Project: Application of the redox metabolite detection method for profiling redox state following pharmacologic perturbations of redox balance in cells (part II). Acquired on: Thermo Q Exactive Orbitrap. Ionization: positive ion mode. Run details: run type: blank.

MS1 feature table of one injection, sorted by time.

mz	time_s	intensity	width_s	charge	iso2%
170.129	683	3.2e4	11	-	-
185.154	685	5.3e4	59	-	-
157.122	685	4.8e4	13	-	-
221.074	685	4.2e4	15	-	-
109.101	685	3.9e4	11	-	-
232.169	685	3.8e4	28	-	-
197.117	687	4.2e4	13	-	-
125.037	690	5.0e4	9	-	-
159.100	690	4.8e4	11	-	-
621.597	690	3.5e4	11	-	-
103.956	690	3.5e4	11	-	-
211.096	690	3.3e4	22	-	-
195.138	692	4.6e4	66	-	-
115.095	692	4.6e4	11	-	-
200.173	692	4.5e4	22	-	-
204.923	692	4.0e4	9	-	-
136.112	692	3.9e4	9	-	-
165.091	692	3.4e4	9	-	-
278.269	692	3.4e4	13	-	-
225.196	694	4.7e4	24	-	-
127.075	694	3.9e4	20	-	-
328.843	694	3.4e4	9	-	-
425.287	696	4.3e4	26	-	-
140.068	696	4.0e4	15	-	-
212.164	696	3.8e4	11	-	-
116.071	696	3.7e4	13	-	-
463.147	696	3.5e4	9	-	-
199.133	696	3.5e4	11	-	-
284.197	698	5.2e4	50	-	-
254.994	698	4.8e4	44	-	-
198.124	698	3.7e4	15	-	-
223.169	698	3.4e4	20	-	-
156.077	698	3.3e4	11	-	-
748.318	701	4.4e4	9	-	-
130.086	701	4.4e4	22	-	-
109.101	701	4.3e4	20	-	-
532.384	701	3.9e4	13	-	-
728.305	701	3.9e4	9	-	-
342.170	701	3.5e4	9	-	-
107.070	701	3.5e4	13	-	-
753.313	703	4.7e4	9	-	-
405.300	703	4.5e4	24	-	-
578.245	703	4.4e4	18	-	-
193.122	703	4.4e4	20	-	-
229.236	703	4.2e4	11	-	-
208.939	703	3.7e4	11	-	-
277.180	703	3.3e4	11	-	-
221.074	705	3.4e4	9	-	-
532.439	705	3.1e4	11	-	-
781.327	707	4.3e4	24	-	-
414.850	707	3.9e4	26	-	-
91.054	707	3.7e4	22	-	-
236.222	707	3.5e4	11	-	-
251.200	707	3.5e4	18	-	-
193.134	707	3.3e4	13	-	-
272.258	709	5.0e4	155	-	-
577.910	709	4.9e4	15	-	-
836.683	709	4.9e4	13	-	-
766.570	709	4.3e4	15	-	-
274.274	709	4.3e4	46	-	-
218.139	709	4.0e4	11	-	-
116.071	709	2.9e4	9	-	-
631.263	711	5.3e4	20	-	-
102.091	714	5.2e4	59	-	-
251.054	714	4.5e4	15	-	-
142.086	714	4.3e4	28	-	-
186.149	714	4.3e4	9	-	-
255.232	714	4.1e4	24	-	-
96.957	714	3.8e4	11	-	-
211.097	714	3.6e4	24	-	-
234.134	714	3.6e4	37	-	-
257.150	714	3.5e4	9	-	-
335.157	714	3.2e4	11	-	-
733.975	716	5.4e4	9	-	-
752.647	716	4.7e4	20	-	-
171.101	716	4.7e4	9	-	-
139.075	716	4.6e4	46	-	-
178.131	716	4.2e4	22	-	-
107.070	716	4.0e4	13	-	-
200.165	716	3.9e4	11	-	-
259.190	716	3.7e4	13	-	-
166.975	716	3.6e4	11	-	-
242.907	716	3.5e4	13	-	-
237.169	716	3.5e4	9	-	-
140.068	718	5.2e4	26	-	-
578.244	718	4.6e4	9	-	-
113.060	718	4.5e4	74	-	-
223.096	718	4.1e4	15	-	-
137.096	718	3.3e4	9	-	-
214.180	718	2.8e4	9	-	-
697.042	720	4.8e4	11	-	-
659.278	720	4.3e4	9	-	-
115.095	720	3.8e4	11	-	-
187.097	720	3.3e4	13	-	-
103.956	720	3.0e4	9	-	-
220.887	722	4.5e4	31	-	-
388.254	722	4.2e4	15	-	-
127.075	722	4.2e4	22	-	-
159.100	722	4.0e4	20	-	-
812.342	722	3.8e4	9	-	-
